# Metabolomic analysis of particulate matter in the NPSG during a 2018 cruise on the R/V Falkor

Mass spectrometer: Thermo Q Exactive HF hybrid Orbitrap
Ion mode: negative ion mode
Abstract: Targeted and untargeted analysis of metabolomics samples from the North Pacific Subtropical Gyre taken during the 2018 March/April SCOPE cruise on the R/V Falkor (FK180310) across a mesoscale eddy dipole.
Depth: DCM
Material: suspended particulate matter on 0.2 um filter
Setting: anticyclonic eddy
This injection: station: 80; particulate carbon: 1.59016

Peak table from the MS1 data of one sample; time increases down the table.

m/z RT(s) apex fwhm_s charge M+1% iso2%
130.040 335 3.1e5 10 - - -
373.187 335 1.9e5 45 - - -
391.198 335 1.9e5 70 - - -
131.083 335 1.6e5 27 - - -
405.213 335 1.5e5 36 - - -
363.166 335 1.5e5 86 - - -
299.150 335 1.3e5 46 - - -
433.245 335 1.2e5 8 - - -
120.056 336 4.2e5 4 - - -
171.067 336 4.0e5 16 - - -
105.045 336 3.8e5 15 - - -
134.035 336 3.3e5 10 - - -
331.177 336 1.5e5 41 - - -
83.049 336 1.1e5 4 - - -
94.029 336 8.3e4 7 - - -
103.039 337 1.3e5 28 - - -
195.905 337 9.3e4 21 - - -
229.072 338 9.1e4 10 - - -
111.044 338 8.5e4 11 - - -
178.071 339 1.9e5 19 - - -
249.098 339 1.4e5 47 - - -
290.133 339 1.4e5 39 - - -
329.161 339 1.2e5 46 - - -
389.182 339 1.2e5 25 - - -
153.091 339 8.9e4 8 - - -
102.055 339 8.2e4 6 - - -
116.071 340 1.9e5 20 - - -
213.073 340 8.8e4 6 - - -
375.203 341 1.9e5 91 - - -
335.172 342 3.2e5 47 - - -
219.124 342 2.0e5 45 - - -
191.092 342 1.3e5 32 - - -
199.097 342 1.3e5 88 - - -
96.959 342 6.9e4 12 - - -
147.066 343 1.5e5 6 - - -
301.166 343 1.4e5 36 - - -
60.974 343 1.4e5 8 - - -
343.176 343 1.0e5 8 - - -
83.049 345 1.4e5 38 - - -
227.201 345 1.3e5 48 - - -
